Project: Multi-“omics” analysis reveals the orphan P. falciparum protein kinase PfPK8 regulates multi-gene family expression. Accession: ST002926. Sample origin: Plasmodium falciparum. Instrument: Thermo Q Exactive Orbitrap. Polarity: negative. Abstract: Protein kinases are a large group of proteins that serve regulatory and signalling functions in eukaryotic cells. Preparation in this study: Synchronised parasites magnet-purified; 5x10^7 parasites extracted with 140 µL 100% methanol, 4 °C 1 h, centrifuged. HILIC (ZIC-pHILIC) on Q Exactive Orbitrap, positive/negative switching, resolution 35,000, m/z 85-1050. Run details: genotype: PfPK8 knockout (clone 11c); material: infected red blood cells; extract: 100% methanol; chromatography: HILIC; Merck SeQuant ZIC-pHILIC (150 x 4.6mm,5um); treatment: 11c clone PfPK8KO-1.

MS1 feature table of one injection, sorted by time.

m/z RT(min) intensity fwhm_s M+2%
965.666 28.52 4.0e5 25 -
693.492 28.52 3.1e5 18 -
205.867 28.52 2.5e5 27 -
299.234 28.52 1.8e5 18 -
270.252 28.52 1.6e5 16 -
596.422 28.52 1.5e5 10 -
471.319 28.52 8.5e4 23 -
340.224 28.52 8.3e4 22 -
383.230 28.52 7.5e4 10 -
273.207 28.54 4.9e5 22 -
299.259 28.54 3.6e5 21 -
229.171 28.54 2.0e5 9 -
496.307 28.54 1.8e5 11 -
529.325 28.54 1.7e5 14 -
295.228 28.54 1.7e5 8 -
170.155 28.54 1.4e5 9 -
691.476 28.54 8.6e4 8 -
213.186 28.56 5.7e5 13 -
112.978 28.56 5.3e5 11 -
339.200 28.56 5.0e5 30 -
482.331 28.56 3.4e5 23 -
142.124 28.56 2.2e5 5 -
481.333 28.56 2.1e5 7 -
298.156 28.56 1.9e5 13 -
749.490 28.56 1.6e5 6 -
455.324 28.56 1.6e5 27 -
112.833 28.56 6.8e4 31 -
137.941 28.57 3.8e5 21 -
451.410 28.57 2.1e5 5 -
160.077 28.57 8.5e4 10 -
431.252 28.57 7.7e4 14 -
227.165 28.59 4.4e5 14 -
270.182 28.59 2.5e5 26 -
225.186 28.59 2.4e5 13 -
250.145 28.59 2.2e5 6 -
755.494 28.59 2.1e5 7 -
227.245 28.59 2.0e5 12 -
700.482 28.59 1.7e5 24 -
490.307 28.59 1.7e5 5 -
114.933 28.59 6.5e4 14 -
198.060 28.60 1.8e5 6 -
264.160 28.60 1.3e5 27 -
112.979 28.62 3.1e5 11 -
187.098 28.62 1.2e5 28 -
198.186 28.63 1.8e5 5 -
256.167 28.63 1.2e5 14 -
596.422 28.65 6.8e4 13 -
227.170 28.66 2.8e5 6 -
255.196 28.66 1.7e5 6 -
327.229 28.66 1.1e5 18 -
223.145 28.66 6.4e4 20 -
112.997 28.68 2.3e5 5 -
739.358 28.68 1.4e5 11 -
513.249 28.68 1.3e5 14 -
501.329 28.68 9.3e4 5 -
778.457 28.69 9.5e4 4 -
155.083 28.69 9.1e4 9 -
339.229 28.71 7.4e4 33 -
340.224 28.74 6.6e4 4 -
225.115 28.75 1.0e5 22 -
716.467 28.75 7.1e4 17 -
761.480 28.77 3.8e5 44 -
133.066 28.77 5.6e4 9 -
221.801 28.77 5.5e4 5 -
473.312 28.79 3.8e5 51 -
451.396 28.79 1.6e5 8 -
112.973 28.79 1.2e5 7 -
513.410 28.79 7.9e4 8 -
383.230 28.79 6.1e4 8 -
699.479 28.80 3.6e5 44 -
777.454 28.80 1.6e5 16 -
535.313 28.80 9.7e4 14 -
127.897 28.80 7.2e4 6 -
461.251 28.80 6.1e4 6 -
196.867 28.80 6.1e4 4 -
863.565 28.82 5.7e4 5 -
113.061 28.82 5.5e4 8 -
98.967 28.83 7.5e4 13 -
125.072 28.86 7.0e4 15 -
551.286 28.86 6.2e4 21 -
783.462 28.88 5.9e4 15 -
149.097 28.88 5.8e4 18 -
223.798 28.91 7.8e4 32 -
227.130 28.93 8.0e4 19 -
100.986 28.97 3.9e5 21 -
112.994 28.97 3.3e5 20 -
112.977 28.99 3.4e5 16 -
163.051 29.03 1.6e5 26 -
163.113 29.03 8.1e4 26 -
229.110 29.04 3.1e5 23 -
194.869 29.04 7.0e4 7 -
132.868 29.04 5.4e4 11 -
107.934 29.06 7.3e4 42 -
120.046 29.06 6.3e4 20 -
873.671 29.06 5.4e4 73 -
371.219 29.07 7.7e4 41 -
112.979 29.11 2.8e5 18 -
213.115 29.17 4.5e5 25 -
100.986 29.21 4.3e5 13 -
214.118 29.23 6.1e4 21 -
113.989 29.34 3.1e5 85 -
112.977 29.36 3.8e5 18 -
227.178 29.36 6.0e4 21 -
93.034 29.43 1.5e5 10 -
89.024 29.54 1.8e5 12 -
112.997 29.56 1.4e5 8 -
100.986 29.59 4.2e5 23 -
255.262 29.66 5.8e4 8 -
150.002 29.68 8.8e4 17 -
100.986 29.73 4.2e5 26 -
112.977 29.79 3.4e5 8 -
112.996 29.79 1.6e5 12 -
112.999 29.81 6.6e4 5 -
206.047 29.83 5.7e4 87 -
113.000 29.94 6.7e4 7 -
255.261 29.97 5.6e4 19 -
112.996 30.04 2.0e5 20 -
100.986 30.09 4.4e5 82 -
112.999 30.12 8.0e4 6 -
112.977 30.16 2.8e5 5 -
112.975 30.22 1.5e5 7 -
149.018 30.31 7.0e4 15 -
112.994 30.36 3.1e5 4 -
227.225 30.36 5.7e4 9 -
112.979 30.37 1.9e5 7 -
112.977 30.47 2.9e5 8 -
112.995 30.49 2.6e5 10 -
112.975 30.72 1.7e5 12 -
112.977 30.79 2.9e5 13 -
112.979 30.92 2.0e5 9 -
112.999 31.02 8.2e4 7 -
112.975 31.15 1.8e5 7 -
112.992 31.17 2.1e5 15 -
112.977 31.27 3.5e5 24 -
100.986 31.44 4.3e5 24 -
112.979 31.47 1.6e5 11 -
112.977 31.60 3.2e5 23 -
112.979 31.72 2.5e5 7 -
